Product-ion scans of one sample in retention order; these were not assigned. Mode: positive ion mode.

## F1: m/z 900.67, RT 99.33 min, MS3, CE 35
m/z (Th): 738.619 576.786 560.501 558.483 467.209 424.950 340.645 254.291
Abund: 18 54 8 100 21 6 19 9

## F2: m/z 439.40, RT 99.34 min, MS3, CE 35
m/z (Th): 257.243 239.229 229.493 221.439 210.959 210.309 193.159 183.025 165.048 154.870 151.149 137.021 129.060 126.896
Abund: 16 73 2 5 100 2 6 16 4 53 4 40 2 6

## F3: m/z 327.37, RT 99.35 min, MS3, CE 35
m/z (Th): 201.447 183.072 172.977 154.956 137.022 98.926 95.146
Abund: 13 10 4 100 13 4 28

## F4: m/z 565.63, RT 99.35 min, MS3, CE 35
m/z (Th): 285.085 281.199 263.304 253.320 245.036 221.437 211.306 193.274
Abund: 31 97 100 79 40 34 52 13

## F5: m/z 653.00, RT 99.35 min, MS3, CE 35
m/z (Th): 594.834 588.370 387.334 321.805
Abund: 27 47 20 100

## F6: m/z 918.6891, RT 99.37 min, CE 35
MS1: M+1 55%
m/z (Th): 900.598 885.608 882.204 871.568 777.653 756.461 743.591 738.457 726.594 720.794 707.763 594.320 593.392 577.750 576.551 558.757 510.586 489.117 372.923
Abund: 100 5 1 1 2 3 2 8 1 1 2 7 2 2 36 2 2 2 1

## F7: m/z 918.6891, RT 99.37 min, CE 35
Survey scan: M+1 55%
m/z (Th): 902.191 901.545 900.504 852.221 739.687 639.252 606.756 577.765 576.683 559.975 553.015 495.095
Abund: 7 100 28 13 42 34 14 74 41 6 15 7

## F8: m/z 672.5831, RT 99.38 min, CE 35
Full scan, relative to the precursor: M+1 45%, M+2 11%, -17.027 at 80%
m/z (Th): 655.319 654.567 653.944 637.539 598.364 587.838 586.649 569.411 568.169 567.508 566.448 551.237 539.557 523.826 504.877 463.297 458.927 441.211 427.237 399.458 397.147 387.150 384.441 383.470 369.874 356.328 327.221 297.881
Abund: 100 42 42 20 12 6 5 5 12 86 54 21 12 7 6 7 9 8 21 6 23 9 11 20 5 17 4 7

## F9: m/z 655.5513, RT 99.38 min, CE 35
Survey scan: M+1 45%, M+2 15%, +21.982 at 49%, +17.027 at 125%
m/z (Th): 637.721 636.908 627.296 625.336 605.465 601.433 581.671 568.912 567.402 558.708 551.816 529.633 510.529 509.687 501.484 498.738 481.382 444.345 437.208 411.309 402.445 384.313 383.459 370.457 353.249 311.114 291.938 219.245
Abund: 96 88 60 51 74 48 45 36 24 33 44 35 38 100 57 38 21 20 20 67 96 30 65 28 35 22 21 24

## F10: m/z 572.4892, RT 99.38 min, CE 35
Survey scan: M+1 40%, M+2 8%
m/z (Th): 468.528 467.490 440.392 439.421 423.474 412.415 411.324 384.421 383.355 355.438 328.377 327.267 300.376 299.278
Abund: 3 7 22 100 1 4 21 6 28 7 9 55 3 36

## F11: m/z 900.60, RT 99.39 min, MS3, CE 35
m/z (Th): 813.126 770.661 576.509 560.629 558.505 546.510 510.441 340.633
Abund: 6 14 100 26 68 25 36 21

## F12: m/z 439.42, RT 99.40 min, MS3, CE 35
m/z (Th): 257.462 239.192 211.119 194.627 154.858 136.842
Abund: 11 74 64 21 100 34

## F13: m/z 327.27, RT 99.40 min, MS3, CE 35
m/z (Th): 228.839 183.047 155.045 137.242 99.066 95.035
Abund: 5 9 100 1 11 10

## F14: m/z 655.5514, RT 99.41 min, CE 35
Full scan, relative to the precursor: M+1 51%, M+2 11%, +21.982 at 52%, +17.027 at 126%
m/z (Th): 638.155 637.244 632.857 627.732 620.694 612.549 601.650 599.855 593.314 592.475 588.596 549.248 524.832 489.771 483.117 479.184 441.225 439.187 427.344 426.299 384.295 380.434 356.103 355.332 203.971 201.072 187.883
Abund: 35 100 16 9 22 40 13 12 29 10 33 13 5 13 15 7 13 9 6 6 35 12 14 44 15 6 12

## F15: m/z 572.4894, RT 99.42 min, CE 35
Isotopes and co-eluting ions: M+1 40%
m/z (Th): 468.480 467.511 440.489 439.390 424.281 423.414 412.362 411.391 384.303 383.320 355.318 328.365 327.266 300.264 299.315
Abund: 3 12 34 100 1 2 7 22 7 30 8 11 54 8 42

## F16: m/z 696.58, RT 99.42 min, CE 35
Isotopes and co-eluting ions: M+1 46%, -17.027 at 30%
m/z (Th): 679.237 678.369 665.484 664.300 609.466 608.689 591.673 591.061 575.726 563.594 549.961 535.752 532.533 507.570 496.402 479.148 467.350 451.468 437.470 425.499 409.456 397.303 383.471 381.448
Abund: 12 4 100 11 5 2 24 4 1 11 2 2 1 3 1 1 1 6 3 6 7 13 10 3

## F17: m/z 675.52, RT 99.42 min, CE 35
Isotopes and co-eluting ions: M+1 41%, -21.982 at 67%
m/z (Th): 658.383 657.352 615.616 601.485 588.508 587.570 574.034 565.549 559.512 513.851 475.296 447.345 445.273 419.377 407.469 405.466 397.184 393.087 376.246 356.374 353.205 321.189 293.257 281.345
Abund: 2 7 4 2 5 100 1 5 12 1 1 28 2 28 1 2 1 2 2 2 2 31 24 2

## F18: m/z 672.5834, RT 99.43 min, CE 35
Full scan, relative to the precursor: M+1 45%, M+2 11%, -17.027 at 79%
m/z (Th): 656.424 655.568 654.718 627.714 624.504 585.471 568.623 567.594 557.363 547.486 539.384 529.468 522.253 521.051 515.445 463.910 445.511 444.873 434.757 426.849 417.446 399.689 397.258 384.374 383.417 287.354 273.308 265.214
Abund: 100 85 40 24 16 49 30 41 95 15 29 22 19 13 16 14 19 26 17 13 14 20 27 22 49 32 59 15

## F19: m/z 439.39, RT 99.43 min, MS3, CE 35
m/z (Th): 398.164 239.131 229.302 228.252 221.257 211.043 192.903 154.953 150.921 137.141 126.891
Abund: 6 74 17 15 20 96 16 100 12 19 35

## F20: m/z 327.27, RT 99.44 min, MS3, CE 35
m/z (Th): 182.778 172.942 169.388 154.901 137.228 109.083 98.950 95.126
Abund: 9 3 3 100 11 3 33 23

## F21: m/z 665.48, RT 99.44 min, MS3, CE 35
m/z (Th): 609.489 608.420 553.356 552.405 497.436 496.479
Abund: 100 16 21 17 3 4

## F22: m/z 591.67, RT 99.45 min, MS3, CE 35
m/z (Th): 487.447 299.382 281.513 252.943 234.018 217.173 207.042 175.052
Abund: 40 19 100 76 43 16 10 59

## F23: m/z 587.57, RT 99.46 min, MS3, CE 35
m/z (Th): 531.314 495.677 347.500 267.191
Abund: 88 100 47 47

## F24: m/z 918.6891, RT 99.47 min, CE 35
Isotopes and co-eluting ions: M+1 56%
m/z (Th): 902.577 901.262 791.441 781.730 744.550 743.234 696.580 673.574 664.633 605.441 596.168 578.699 577.418 576.774 502.135 489.245 455.249 380.695 377.386
Abund: 100 7 16 3 10 14 6 6 13 5 4 7 19 12 4 13 3 14 11

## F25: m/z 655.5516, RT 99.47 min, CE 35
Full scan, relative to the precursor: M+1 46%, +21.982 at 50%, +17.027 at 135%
m/z (Th): 638.262 637.528 609.303 600.691 585.397 543.559 539.349 481.520 465.144 457.335 438.475 432.234 403.326 397.390 384.219 383.090 372.217 339.102 188.149
Abund: 6 100 4 40 12 6 7 4 12 7 5 17 6 2 13 8 13 8 6

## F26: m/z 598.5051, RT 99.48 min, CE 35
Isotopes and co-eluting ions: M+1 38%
m/z (Th): 581.495 580.876 579.195 562.345 547.360 530.860 493.534 465.442 437.480 409.457 383.320 381.358 355.337 353.316 327.225 299.289
Abund: 25 6 1 1 1 1 1 100 55 20 3 22 20 10 18 64

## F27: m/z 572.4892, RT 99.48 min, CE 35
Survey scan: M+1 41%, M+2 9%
m/z (Th): 468.449 467.440 440.441 439.443 423.297 412.471 411.411 384.450 383.352 355.313 328.255 327.288 300.304 299.268
Abund: 2 9 14 100 2 3 26 4 31 8 4 57 3 38

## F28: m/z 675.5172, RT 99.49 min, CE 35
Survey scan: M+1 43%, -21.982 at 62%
m/z (Th): 658.604 657.608 615.619 602.106 588.503 587.618 573.387 569.489 565.639 559.611 531.558 503.494 487.494 466.561 465.221 457.353 447.495 446.815 425.409 419.386 384.404 377.383 375.109 355.404 353.215 293.261 245.211 243.267
Abund: 2 10 2 2 1 100 3 2 3 13 2 5 2 2 1 2 33 6 1 26 3 2 1 2 1 20 2 2

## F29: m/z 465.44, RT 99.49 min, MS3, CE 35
m/z (Th): 391.775 321.110 303.400 265.320 247.332 237.211 229.442 218.960 201.105 199.168 176.901 165.071 154.906 150.931 148.844 135.324
Abund: 29 12 8 100 19 18 24 5 57 5 10 6 20 11 11 19

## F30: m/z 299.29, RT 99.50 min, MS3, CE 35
m/z (Th): 253.802 154.600 147.249 126.982 108.685 98.912
Abund: 3 4 2 100 1 26

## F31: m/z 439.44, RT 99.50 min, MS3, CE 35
m/z (Th): 239.200 229.086 221.240 211.112 193.214 183.008 165.061 156.146 155.064 137.046 127.215
Abund: 57 19 32 100 11 32 16 36 86 18 37

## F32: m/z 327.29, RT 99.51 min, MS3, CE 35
m/z (Th): 182.917 154.944 136.890 133.253 117.224 109.065 98.679 94.986
Abund: 12 100 13 2 2 3 10 9

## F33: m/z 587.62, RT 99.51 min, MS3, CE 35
m/z (Th): 476.691 361.515 293.293
Abund: 29 100 53

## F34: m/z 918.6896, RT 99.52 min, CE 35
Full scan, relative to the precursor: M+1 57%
m/z (Th): 902.876 902.136 859.918 856.915 699.491 667.641 661.570 594.896 578.596 577.713 523.406 507.312 412.425
Abund: 100 43 12 17 8 9 3 3 15 35 4 11 6

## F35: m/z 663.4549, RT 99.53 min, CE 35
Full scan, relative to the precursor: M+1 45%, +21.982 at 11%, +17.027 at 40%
m/z (Th): 607.374 551.322 495.332
Abund: 100 51 6

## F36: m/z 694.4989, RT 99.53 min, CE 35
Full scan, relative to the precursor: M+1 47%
m/z (Th): 663.369 607.333
Abund: 100 7

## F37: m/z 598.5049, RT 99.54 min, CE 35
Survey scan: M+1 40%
m/z (Th): 581.472 580.759 579.709 563.188 493.275 465.505 437.381 411.428 409.428 383.412 381.401 355.360 353.364 327.377 313.271 299.281
Abund: 24 3 1 1 1 100 56 7 24 6 19 11 6 21 1 64

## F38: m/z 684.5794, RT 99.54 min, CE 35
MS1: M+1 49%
m/z (Th): 666.440 653.209 649.696 639.646 624.574 596.801 595.674 581.577 566.111 565.471 560.681 551.731 539.750 537.499 521.848 517.342 496.226 493.137 425.367 411.360 405.968 397.355 396.422 383.471 355.314 350.002 281.149
Abund: 9 2 2 1 1 3 2 2 2 100 2 1 1 10 2 1 2 2 31 6 2 26 2 16 15 2 3

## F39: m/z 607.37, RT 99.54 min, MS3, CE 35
m/z (Th): 551.434 495.326
Abund: 100 28

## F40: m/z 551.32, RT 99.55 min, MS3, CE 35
m/z (Th): 495.352 439.262
Abund: 100 2

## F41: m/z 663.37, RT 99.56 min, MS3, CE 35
m/z (Th): 607.438 551.319 495.334
Abund: 100 48 6

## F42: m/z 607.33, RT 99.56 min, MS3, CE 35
m/z (Th): 551.339 495.398 350.524 331.915
Abund: 100 62 2 2

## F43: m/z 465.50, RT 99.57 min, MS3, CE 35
m/z (Th): 437.425 391.346 265.297 251.235 247.635 247.022 237.372 229.562 209.167 201.234 191.549 181.039 166.972 162.997 161.196 152.901 151.184
Abund: 7 39 100 2 13 9 14 17 21 10 7 5 16 9 14 5 16

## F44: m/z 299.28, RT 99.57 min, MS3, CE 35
m/z (Th): 127.043 109.045 98.905
Abund: 100 3 24

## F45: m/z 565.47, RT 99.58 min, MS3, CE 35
m/z (Th): 449.218 314.130 281.053 263.095 253.181 245.237 239.181 225.302 217.226 206.884 175.163
Abund: 34 29 82 91 99 100 23 23 70 25 66

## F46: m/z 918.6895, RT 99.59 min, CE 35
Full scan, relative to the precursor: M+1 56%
m/z (Th): 903.620 902.406 875.702 855.262 818.498 803.011 794.705 760.688 635.836 627.312 596.319 580.540 577.919 548.547 530.490 449.032 425.689
Abund: 13 100 20 4 8 18 12 3 5 6 13 2 11 16 8 13 20

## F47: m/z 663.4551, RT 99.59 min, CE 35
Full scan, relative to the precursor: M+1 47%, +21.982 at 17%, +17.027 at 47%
m/z (Th): 607.448 551.399 495.353
Abund: 100 52 6

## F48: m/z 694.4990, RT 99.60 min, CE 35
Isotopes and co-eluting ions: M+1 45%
m/z (Th): 663.378 607.316
Abund: 100 7

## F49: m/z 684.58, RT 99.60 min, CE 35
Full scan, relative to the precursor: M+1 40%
m/z (Th): 666.678 649.248 595.587 568.620 566.131 565.530 537.448 521.710 495.387 425.478 397.424 383.409 355.390 350.092
Abund: 4 2 2 3 2 100 13 1 2 19 32 22 12 2

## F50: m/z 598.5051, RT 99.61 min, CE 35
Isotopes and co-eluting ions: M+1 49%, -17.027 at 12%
m/z (Th): 581.559 580.833 579.675 465.498 437.441 411.432 409.459 383.334 381.397 355.414 353.353 327.302 299.300
Abund: 25 2 2 100 55 14 22 5 20 14 7 33 77

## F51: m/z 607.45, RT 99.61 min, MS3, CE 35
m/z (Th): 551.393 495.326
Abund: 100 24

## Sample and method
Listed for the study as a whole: food metagenome, blank sample
Acquired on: LTQ-FT (Thermo Fisher Scientific)
Sample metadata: food: Cheese (Parmesan); organism: food metagenome
Project: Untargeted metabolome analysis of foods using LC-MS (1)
